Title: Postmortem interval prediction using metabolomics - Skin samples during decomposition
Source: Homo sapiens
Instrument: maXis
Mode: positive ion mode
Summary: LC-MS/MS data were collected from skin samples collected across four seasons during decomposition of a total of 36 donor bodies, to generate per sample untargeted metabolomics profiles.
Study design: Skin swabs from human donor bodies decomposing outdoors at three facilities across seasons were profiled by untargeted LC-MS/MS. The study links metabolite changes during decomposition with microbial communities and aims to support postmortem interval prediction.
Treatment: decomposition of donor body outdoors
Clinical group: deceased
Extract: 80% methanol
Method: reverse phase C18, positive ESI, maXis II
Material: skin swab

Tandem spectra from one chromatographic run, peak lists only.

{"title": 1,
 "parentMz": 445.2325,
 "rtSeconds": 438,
 "mz_array": [167.151,189.088,217.173,225.094,229.156,233.077,234.092,241.178,277.048,277.174,305.242,313.236,315.099,318.189,329.186,335.267,347.223,348.280,381.293,389.134,399.320,403.175,409.324,409.351,425.325,426.309,427.347,428.330,429.273,429.326,430.312,443.165,443.243,443.308,443.339,445.230],
 "intensity_array": [8.9,11.6,8.5,9.6,9.3,25.0,16.2,9.6,9.7,8.9,7.6,9.7,10.5,10.2,8.0,8.2,7.7,8.6,10.2,8.0,8.2,8.0,8.2,14.8,8.2,7.7,8.3,10.2,10.2,9.9,7.7,8.6,12.0,51.6,100.0,63.9]}

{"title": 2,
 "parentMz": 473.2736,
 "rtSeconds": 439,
 "mz_array": [89.026,105.071,125.137,127.090,145.078,157.013,185.003,195.174,202.978,203.014,209.236,212.952,212.995,221.034,221.159,231.008,233.043,234.091,260.074,261.108,263.234,281.225,287.078,299.219,299.259,319.192,323.049,352.330,371.212,395.278,399.206,411.389,453.335,471.202,471.239,471.328],
 "intensity_array": [9.7,9.9,9.6,9.6,15.1,9.0,21.6,10.4,9.2,10.1,12.1,10.8,23.1,10.6,25.6,10.1,13.0,9.0,12.1,45.2,12.2,9.7,10.3,9.9,23.6,11.2,13.7,9.7,15.7,9.4,9.2,9.9,13.9,11.5,29.4,100.0]}

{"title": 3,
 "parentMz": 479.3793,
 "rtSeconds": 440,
 "mz_array": [89.061,95.080,113.129,115.034,131.050,151.080,163.078,171.122,175.076,175.099,177.112,179.112,183.121,219.154,221.192,228.180,241.145,255.183,283.177,285.147,285.204,301.250,365.257,377.310,386.326,401.326,443.348,444.287,459.333,460.336,461.360,462.366,463.316,476.336,477.289,477.350],
 "intensity_array": [44.4,40.8,40.8,42.9,47.2,40.1,43.7,33.1,38.0,42.9,59.8,36.6,28.9,36.6,33.8,37.3,37.3,40.8,34.5,33.1,30.3,38.7,28.2,31.7,37.3,40.8,92.3,42.3,38.0,44.4,83.1,100.0,81.0,57.7,42.3,69.0]}

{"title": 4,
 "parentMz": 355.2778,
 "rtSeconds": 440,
 "mz_array": [95.015,103.056,118.033,133.095,139.102,149.129,161.117,163.136,169.178,209.118,219.117,225.060,225.147,243.207,247.229,253.216,265.213,265.245,266.261,281.234,283.222,303.163,319.248,331.259,331.295,336.290,336.841,337.328,338.290,338.339,339.296,340.298,353.195,353.239,353.271],
 "intensity_array": [42.1,37.1,32.1,30.8,52.8,35.2,35.2,40.3,21.4,30.8,32.7,54.1,18.2,27.0,43.4,14.5,32.7,100.0,25.8,23.3,32.1,23.9,43.4,15.7,71.1,27.7,12.6,34.0,35.2,25.2,45.3,25.2,40.3,57.2,36.5]}

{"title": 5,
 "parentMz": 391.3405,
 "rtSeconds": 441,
 "mz_array": [89.056,105.031,107.065,139.144,177.111,178.111,195.118,197.129,211.132,233.087,249.137,261.118,269.155,279.168,283.128,285.213,292.222,294.283,295.241,305.253,331.034,336.236,347.312,371.311,389.232,389.268,389.315],
 "intensity_array": [64.8,68.2,100.0,84.6,86.8,63.8,67.0,60.5,52.8,45.1,25.3,47.2,57.2,49.5,41.8,55.0,52.8,37.4,37.4,56.0,46.2,44.0,46.2,31.9,49.5,73.7,70.3]}

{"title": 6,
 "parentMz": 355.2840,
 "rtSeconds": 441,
 "mz_array": [95.004,99.061,124.853,125.086,170.017,184.145,186.219,191.150,225.085,229.111,237.138,265.243,271.256,285.251,308.969,313.255,314.293,319.278,319.319,323.189,331.279,331.305,332.314,335.283,337.260,339.244,339.274,349.320,350.291,353.071,353.198,353.278],
 "intensity_array": [23.9,35.4,17.2,22.0,15.3,35.4,18.2,22.0,23.0,34.0,26.3,30.1,25.3,14.3,23.0,12.9,15.8,23.4,11.0,12.9,49.7,58.8,43.5,28.7,23.9,10.5,34.4,25.8,19.1,21.5,16.7,100.0]}

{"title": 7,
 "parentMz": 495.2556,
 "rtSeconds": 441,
 "mz_array": [89.020,95.053,121.107,135.118,165.139,171.105,172.021,179.125,179.144,179.169,180.147,189.113,210.116,249.226,257.199,269.143,272.114,276.208,277.208,278.217,295.171,295.226,329.089,351.230,365.193,439.185,441.147,441.200,442.193,461.330,477.397,479.343,479.389,480.345,493.341,495.254],
 "intensity_array": [11.0,13.4,22.5,11.3,15.4,14.7,10.8,11.3,10.8,13.9,14.5,12.8,11.3,12.8,11.0,12.8,10.8,12.1,39.2,12.5,16.2,30.5,13.4,14.9,18.6,15.1,19.5,80.3,13.4,12.1,16.2,13.0,11.0,12.1,32.7,100.0]}

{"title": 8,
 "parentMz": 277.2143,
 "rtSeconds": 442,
 "mz_array": [95.084,149.027,163.132,221.085,277.212],
 "intensity_array": [10.0,10.4,7.9,6.4,100.0]}

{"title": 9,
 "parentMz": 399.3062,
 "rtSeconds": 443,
 "mz_array": [100.048,161.086,191.184,206.199,217.200,229.153,235.251,246.109,251.115,253.231,255.164,259.196,269.141,270.196,271.081,280.138,282.109,285.164,323.153,325.173,329.315,341.298,379.261,379.304,380.311,382.184,397.193,397.246,397.296,397.365,399.308],
 "intensity_array": [6.3,7.9,9.4,10.0,8.5,7.3,4.5,4.7,8.8,8.6,10.1,5.7,4.0,9.4,4.7,6.0,6.4,2.2,8.3,9.8,7.2,10.8,4.1,11.3,10.5,6.7,6.0,11.7,24.0,17.4,100.0]}

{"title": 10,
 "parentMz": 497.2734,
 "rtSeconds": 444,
 "mz_array": [93.070,95.085,107.046,161.131,163.110,165.131,183.177,189.113,189.159,195.081,203.126,233.172,241.193,245.135,249.222,261.110,263.120,277.199,277.218,278.202,287.157,295.229,296.213,385.131,385.165,437.336,441.210,442.216,478.380,478.421,479.362,495.158,495.256,495.315,495.345,495.365],
 "intensity_array": [22.5,25.6,22.9,18.8,21.2,20.2,50.8,48.8,19.5,20.5,20.9,22.2,20.2,41.1,21.2,88.9,20.9,42.8,45.1,27.6,18.8,89.6,27.6,24.6,35.3,28.3,100.0,27.9,28.6,18.8,22.5,18.8,67.3,20.9,20.5,20.5]}

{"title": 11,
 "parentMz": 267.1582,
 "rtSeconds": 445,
 "mz_array": [117.098,125.092,157.121,171.148,227.274,233.231,249.148,251.201,251.228,265.138],
 "intensity_array": [62.7,65.3,69.4,76.0,17.3,37.3,94.7,44.0,100.0,42.7]}

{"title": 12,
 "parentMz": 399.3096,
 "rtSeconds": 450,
 "mz_array": [97.104,105.068,125.064,139.109,145.055,157.098,158.112,161.127,169.013,177.002,177.040,185.148,193.206,207.198,235.162,245.231,251.103,261.115,265.248,271.079,287.211,299.206,302.248,338.113,379.284,380.275,381.269,381.326,397.294,397.378],
 "intensity_array": [59.5,49.4,56.2,57.3,60.7,53.9,42.7,59.5,66.3,75.3,69.7,40.4,51.7,55.0,59.5,40.4,29.2,43.8,58.4,39.3,31.4,38.2,56.2,92.1,32.6,56.2,41.6,79.7,100.0,46.1]}

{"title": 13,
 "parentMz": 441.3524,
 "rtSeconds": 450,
 "mz_array": [93.053,95.081,133.104,147.070,163.112,173.141,177.094,177.162,183.113,185.084,187.148,189.164,191.191,192.172,201.151,205.189,213.142,215.177,219.180,230.211,231.213,233.049,233.076,239.131,255.180,287.225,307.085,327.219,346.290,376.316,406.365,423.337,423.365,424.292,424.333,439.314],
 "intensity_array": [58.2,38.1,46.7,39.5,36.7,71.2,43.1,100.0,41.7,43.1,54.6,56.8,71.9,37.4,43.1,59.0,51.0,48.9,56.1,37.4,66.2,37.4,79.1,45.3,43.1,47.4,41.0,48.2,57.5,53.9,53.2,52.5,92.8,67.6,53.2,80.5]}

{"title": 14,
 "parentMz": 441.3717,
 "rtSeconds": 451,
 "mz_array": [85.059,123.073,128.080,139.076,149.113,161.133,163.115,171.104,177.130,188.155,191.165,192.185,231.184,232.222,233.076,244.192,245.200,245.226,249.178,271.248,272.221,327.221,327.260,345.125,365.315,387.182,393.265,395.329,405.290,405.365,421.362,423.336,423.373,424.363,425.342,439.352],
 "intensity_array": [36.9,38.1,38.1,36.9,45.7,57.5,40.6,40.6,45.0,35.6,78.2,39.4,45.7,36.9,49.4,41.3,53.1,52.5,35.0,56.3,45.7,37.5,65.6,50.6,40.0,45.7,38.1,55.6,35.0,45.0,52.5,65.0,60.6,95.7,100.0,46.3]}

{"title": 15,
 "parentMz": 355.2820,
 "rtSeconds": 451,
 "mz_array": [93.059,99.032,128.111,129.064,133.084,189.122,223.115,293.295,313.277,327.274,331.305,332.299,335.295,353.252,353.309],
 "intensity_array": [32.1,38.4,16.1,46.4,51.8,41.1,42.0,39.3,21.4,28.6,67.9,64.3,61.6,48.2,100.0]}

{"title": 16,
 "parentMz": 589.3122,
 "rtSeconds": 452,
 "mz_array": [99.047,117.092,167.067,175.135,176.149,189.119,200.142,227.081,233.081,233.172,245.101,265.127,273.102,273.207,277.218,280.219,323.144,347.236,365.122,367.264,371.284,379.165,379.206,397.206,397.236,411.346,425.270,533.233,533.284,550.274,572.431,573.384,573.432,586.482,587.412,589.306],
 "intensity_array": [5.6,29.9,5.8,37.6,6.8,5.9,7.4,6.1,9.5,9.1,8.3,8.0,5.7,6.5,7.3,5.7,8.9,6.1,8.0,7.5,6.5,10.2,12.3,10.4,8.4,8.9,8.3,10.2,5.8,5.9,8.7,6.2,5.6,6.1,41.5,100.0]}

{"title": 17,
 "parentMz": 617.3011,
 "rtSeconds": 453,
 "mz_array": [177.028,179.067,195.031,203.013,233.090,259.033,260.042,261.106,262.117,269.135,270.143,275.029,287.068,287.106,315.094,331.083,333.104,337.099,351.140,377.256,389.161,449.185,487.139,505.069,515.257,543.189,543.228,561.195,561.232,562.254,597.437,614.419,615.337,615.383,615.431,617.299],
 "intensity_array": [1.2,1.9,1.2,1.8,1.4,7.0,1.0,1.7,1.2,7.3,1.1,2.5,1.1,1.6,13.6,2.1,3.3,2.8,1.9,1.1,4.3,1.1,1.6,1.3,1.4,1.1,1.9,1.7,2.0,1.2,1.2,1.5,1.3,4.6,5.5,100.0]}

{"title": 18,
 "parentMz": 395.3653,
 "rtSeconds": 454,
 "mz_array": [95.091,109.085,134.105,145.100,157.085,159.110,173.124,175.137,177.162,201.162,223.141,223.205,228.174,231.134,237.165,251.196,256.869,260.070,261.237,276.285,279.170,329.277,332.787,337.077,340.164,377.318,377.339,379.274,380.330,393.218,393.271,393.342,393.371,395.364],
 "intensity_array": [17.5,19.3,12.0,18.7,13.2,25.1,3.2,12.3,7.6,28.7,13.5,14.6,11.4,12.9,12.6,10.8,8.5,16.4,10.2,18.1,14.0,16.7,14.0,9.4,10.2,17.8,16.7,7.0,6.7,17.0,18.1,10.5,13.5,100.0]}

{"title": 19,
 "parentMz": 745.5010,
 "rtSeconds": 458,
 "mz_array": [97.105,117.094,135.087,173.136,203.034,217.097,218.123,222.055,233.034,261.111,292.178,325.192,335.135,337.107,338.050,351.084,365.137,367.255,403.250,429.295,433.285,445.202,446.195,463.240,485.286,529.311,535.330,537.143,584.821,691.389,736.619,742.424,742.460,742.645,743.454,745.499],
 "intensity_array": [9.8,11.5,8.9,6.9,8.9,8.1,10.5,7.3,6.6,8.5,6.6,8.8,6.7,9.2,6.4,7.6,28.8,8.1,19.0,9.7,9.2,6.8,7.9,7.3,6.7,6.6,7.3,7.1,6.9,7.6,6.8,15.2,7.1,8.4,10.7,100.0]}

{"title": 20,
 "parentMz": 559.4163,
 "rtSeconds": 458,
 "mz_array": [109.108,163.057,175.126,177.094,191.101,207.094,213.113,215.132,227.150,235.121,237.051,245.130,261.088,263.178,276.169,279.182,297.074,301.203,325.202,332.154,336.259,339.267,356.178,358.193,365.150,429.345,445.220,507.316,523.327,525.300,539.394,540.698,542.374,557.289,557.364,559.419],
 "intensity_array": [13.3,6.3,11.4,5.6,8.0,10.2,6.5,8.0,8.2,6.7,10.4,6.1,6.8,10.1,6.3,7.8,5.6,5.6,5.6,7.0,8.7,6.8,9.4,7.3,5.8,7.7,8.5,6.3,6.0,5.5,7.2,10.4,5.6,5.6,21.7,100.0]}

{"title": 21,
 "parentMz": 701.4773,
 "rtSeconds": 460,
 "mz_array": [97.061,109.047,126.071,155.107,157.017,161.121,175.092,177.096,179.105,189.156,207.132,230.150,235.132,247.047,261.101,263.233,273.126,279.055,291.053,337.095,340.233,349.051,356.269,356.290,359.103,418.408,425.274,497.211,531.352,589.323,599.330,649.332,699.323,699.445,699.478,701.475],
 "intensity_array": [3.8,2.8,5.1,2.8,3.4,3.1,4.6,3.5,3.9,3.3,3.1,3.3,3.2,2.8,2.9,3.4,2.9,2.9,4.0,4.0,3.1,3.3,3.0,3.3,2.9,2.9,3.0,4.0,3.1,3.2,3.0,4.3,3.5,4.2,6.5,100.0]}

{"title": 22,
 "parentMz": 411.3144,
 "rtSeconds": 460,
 "mz_array": [94.078,149.129,157.096,161.097,175.147,225.164,229.194,237.129,258.238,265.257,279.234,282.164,301.173,309.236,351.281,363.263,377.371,391.358,393.336,394.311,409.313,409.375],
 "intensity_array": [100.0,47.1,64.3,50.0,60.0,75.7,75.7,67.1,57.1,50.0,57.1,45.7,67.1,64.3,54.3,72.8,35.7,64.3,32.9,80.0,90.0,95.7]}

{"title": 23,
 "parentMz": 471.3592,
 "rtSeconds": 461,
 "mz_array": [95.083,109.099,137.137,139.072,171.119,175.106,186.089,191.179,210.129,211.092,229.161,233.064,242.162,261.115,262.111,268.172,323.256,331.190,339.256,341.246,343.226,357.243,407.327,409.320,423.316,425.960,426.344,439.329,453.312,453.339,453.368,468.390,469.292,469.326,469.355,471.361],
 "intensity_array": [9.6,3.9,4.3,3.5,4.0,4.1,4.1,5.2,4.0,4.3,4.2,5.4,4.2,14.6,3.8,4.0,3.9,4.1,3.9,4.1,5.3,4.5,5.5,3.8,5.3,4.8,3.8,3.7,5.2,5.2,4.1,4.1,3.6,5.3,4.5,100.0]}

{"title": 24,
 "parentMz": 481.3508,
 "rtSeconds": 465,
 "mz_array": [91.055,98.106,109.104,123.073,139.041,161.130,163.074,163.114,180.976,183.111,185.129,199.140,219.013,244.230,275.208,338.094,338.914,340.114,349.081,355.244,355.304,384.336,395.265,399.190,421.222,424.231,425.394,439.322,461.379,463.306,478.335,478.396,478.909,479.309,479.421,481.349],
 "intensity_array": [2.4,2.4,5.6,2.7,2.8,2.0,2.7,2.3,2.9,2.0,3.7,2.9,2.0,2.2,2.8,2.9,2.4,2.0,2.4,2.0,2.2,2.2,2.5,2.6,2.4,2.0,2.0,2.1,2.2,2.5,2.2,3.3,2.3,6.5,3.6,100.0]}

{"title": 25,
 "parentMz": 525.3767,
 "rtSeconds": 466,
 "mz_array": [111.080,121.098,141.100,159.120,163.077,164.076,168.157,173.069,177.164,187.093,188.154,203.148,203.179,217.151,221.149,225.107,239.058,243.197,245.199,262.999,271.194,289.155,326.084,336.290,337.264,340.296,388.274,403.270,457.247,461.208,484.352,491.457,507.398,523.243,523.360,525.375],
 "intensity_array": [6.7,6.1,10.2,6.8,7.5,7.1,5.7,6.5,7.0,7.0,7.4,5.7,6.2,5.3,8.0,5.2,6.1,4.9,7.2,5.5,8.9,8.5,7.7,5.4,7.2,6.1,7.0,4.9,6.3,4.6,4.8,5.7,5.4,10.4,100.0,70.1]}

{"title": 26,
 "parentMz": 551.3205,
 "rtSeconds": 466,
 "mz_array": [133.080,185.143,189.152,207.132,211.051,234.128,241.183,265.048,267.200,279.145,281.252,293.126,293.176,297.080,303.286,307.269,337.112,338.115,346.357,351.193,365.128,380.237,391.184,427.315,434.275,451.246,477.254,487.447,495.245,496.280,507.933,533.870,549.261,549.357,549.401,551.315],
 "intensity_array": [7.7,6.6,6.5,5.9,4.9,8.4,4.5,8.0,5.2,4.6,6.1,10.4,7.0,4.7,5.1,6.5,6.4,6.7,6.0,4.7,6.4,4.7,6.1,6.1,6.9,8.4,6.4,7.1,9.9,5.5,10.1,6.0,7.2,15.7,5.7,100.0]}

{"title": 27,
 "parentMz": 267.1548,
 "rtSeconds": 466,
 "mz_array": [95.086,97.102,99.079,111.119,167.149,247.215,249.105,265.252,267.152],
 "intensity_array": [9.8,9.3,9.5,10.4,15.4,11.9,3.5,25.9,100.0]}

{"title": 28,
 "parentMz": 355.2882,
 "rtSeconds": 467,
 "mz_array": [97.020,181.139,211.166,227.186,228.088,230.115,233.075,253.287,306.865,307.163,309.327,311.164,313.294,331.260,331.295,331.781,332.306,333.266,335.269,335.317,336.294,350.316,353.223,353.321],
 "intensity_array": [60.2,78.5,57.0,17.2,39.8,43.0,57.0,53.8,30.1,31.2,45.2,28.0,50.5,53.8,46.2,12.9,88.2,53.8,46.2,44.1,53.8,40.9,76.3,100.0]}

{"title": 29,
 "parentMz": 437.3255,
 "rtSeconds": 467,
 "mz_array": [93.070,97.070,109.104,133.104,161.121,169.095,205.138,212.126,228.182,229.194,231.195,237.171,245.228,269.224,279.249,292.267,305.232,311.259,324.049,324.249,324.276,336.273,339.300,399.210,399.252,399.301,402.346,417.333,418.326,420.322,421.312,421.356,435.249,435.298,435.345,437.327],
 "intensity_array": [7.1,10.2,6.4,5.8,10.0,7.7,5.3,8.5,7.3,5.9,6.7,8.2,9.6,6.7,5.5,5.2,8.5,13.5,5.5,8.8,5.8,5.9,7.7,11.4,10.3,5.3,6.5,7.7,5.2,10.2,18.4,5.5,15.3,10.2,8.5,100.0]}

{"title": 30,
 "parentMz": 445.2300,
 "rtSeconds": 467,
 "mz_array": [147.103,159.098,163.066,163.139,175.112,179.059,185.135,190.102,191.109,213.168,215.139,221.169,231.173,233.087,241.162,245.155,259.038,301.197,311.262,316.231,321.245,357.307,382.360,389.167,399.370,409.312,409.344,410.359,425.295,425.338,427.324,427.357,428.357,429.362,443.328,445.227],
 "intensity_array": [13.1,11.5,15.8,11.5,20.2,12.1,15.2,11.9,11.5,15.6,20.4,15.4,13.3,15.6,12.1,33.8,19.0,12.1,14.2,12.9,12.7,15.8,12.5,19.8,14.8,17.7,26.7,13.3,12.7,18.3,31.5,52.7,22.7,18.5,90.9,100.0]}

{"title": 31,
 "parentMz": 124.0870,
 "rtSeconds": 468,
 "mz_array": [123.091,124.035,124.088],
 "intensity_array": [5.3,12.6,100.0]}

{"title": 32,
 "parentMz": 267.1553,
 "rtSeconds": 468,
 "mz_array": [98.971,124.120,181.032,181.083,222.871,249.132,249.161,251.215,265.148,265.242],
 "intensity_array": [76.1,97.2,73.2,90.2,29.6,54.9,77.5,100.0,16.9,69.0]}

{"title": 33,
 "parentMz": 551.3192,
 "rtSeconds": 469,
 "mz_array": [137.080,138.096,175.130,198.062,211.089,215.105,217.014,225.130,238.159,244.106,252.165,277.214,306.133,311.303,367.255,375.169,377.181,421.193,423.352,449.248,450.247,451.271,459.254,477.233,479.267,495.176,495.251,514.446,530.737,534.331,535.438,547.288,549.247,549.315,549.371,551.317],
 "intensity_array": [4.2,2.9,3.6,3.0,2.8,2.5,3.3,3.3,2.9,3.1,3.0,3.3,2.8,2.6,3.3,4.0,3.4,3.2,3.3,5.5,3.4,10.3,3.6,3.6,3.0,3.0,3.4,3.2,3.1,3.0,4.1,3.6,4.1,4.8,8.2,100.0]}

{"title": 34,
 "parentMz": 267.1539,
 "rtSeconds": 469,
 "mz_array": [98.105,193.157,265.115,265.263,267.152],
 "intensity_array": [10.5,12.5,10.5,8.2,100.0]}

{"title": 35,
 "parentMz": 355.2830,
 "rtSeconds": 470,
 "mz_array": [85.103,117.075,121.104,127.098,127.147,149.132,155.095,159.114,222.057,225.221,238.228,240.059,253.138,255.271,261.265,291.255,293.226,313.262,313.307,317.338,321.287,329.278,331.260,331.307,334.296,335.212,335.252,335.335,336.336,338.331,339.254,345.003,353.193,353.238,353.307,355.278],
 "intensity_array": [21.5,16.9,10.0,21.7,16.7,10.4,8.6,15.7,7.3,8.8,13.0,10.0,9.6,6.5,12.5,6.5,6.9,11.9,5.6,8.6,6.1,11.9,11.5,5.2,8.4,5.2,8.6,20.7,16.9,6.0,8.8,5.8,20.9,16.1,10.0,100.0]}

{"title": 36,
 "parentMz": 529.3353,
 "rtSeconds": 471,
 "mz_array": [93.072,97.106,111.066,121.094,125.094,191.179,195.066,196.047,201.170,209.117,211.149,227.125,228.123,235.182,241.070,245.134,251.053,251.093,264.232,265.240,269.066,270.138,291.113,292.124,325.124,326.129,353.203,381.187,382.182,387.290,398.159,509.379,511.433,526.364,526.395,527.401],
 "intensity_array": [17.3,15.6,17.3,13.9,20.3,15.0,31.2,14.5,18.1,20.3,14.5,64.6,21.2,15.3,18.9,27.0,58.5,21.2,16.4,15.6,97.8,14.2,15.9,19.5,100.0,25.9,26.7,42.3,17.6,15.6,16.7,38.5,16.1,17.6,18.4,23.1]}

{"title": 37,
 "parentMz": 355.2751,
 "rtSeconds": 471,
 "mz_array": [76.019,99.058,100.122,149.080,157.117,182.153,202.081,212.245,220.937,242.207,280.225,310.317,313.304,331.310,332.314,334.308,339.272,353.324],
 "intensity_array": [50.8,35.8,47.0,50.8,38.1,42.6,33.6,18.7,32.8,23.1,38.1,26.9,23.9,100.0,32.1,43.3,39.6,26.9]}

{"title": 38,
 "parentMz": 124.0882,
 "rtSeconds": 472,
 "mz_array": [123.083,124.051,124.087],
 "intensity_array": [11.6,20.7,100.0]}

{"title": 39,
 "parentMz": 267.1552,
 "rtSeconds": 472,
 "mz_array": [193.024,221.054,225.130,249.133,267.155],
 "intensity_array": [8.4,13.0,9.2,7.9,100.0]}

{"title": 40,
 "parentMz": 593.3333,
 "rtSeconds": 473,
 "mz_array": [95.071,95.086,101.049,102.062,107.086,137.136,159.097,173.116,177.098,187.137,224.140,279.248,291.117,293.214,295.111,337.107,352.077,354.684,355.266,387.249,391.215,407.133,411.375,447.157,463.185,464.193,492.246,506.327,537.204,537.273,538.263,590.385,591.328,591.390,591.496,593.332],
 "intensity_array": [3.0,4.0,3.3,3.5,3.6,3.6,3.1,3.0,3.0,3.6,3.7,3.7,3.6,3.1,3.2,3.0,3.2,3.1,3.0,3.8,5.0,3.1,4.9,3.3,4.9,3.3,4.3,3.5,4.0,7.6,6.7,3.3,5.8,6.6,4.6,100.0]}
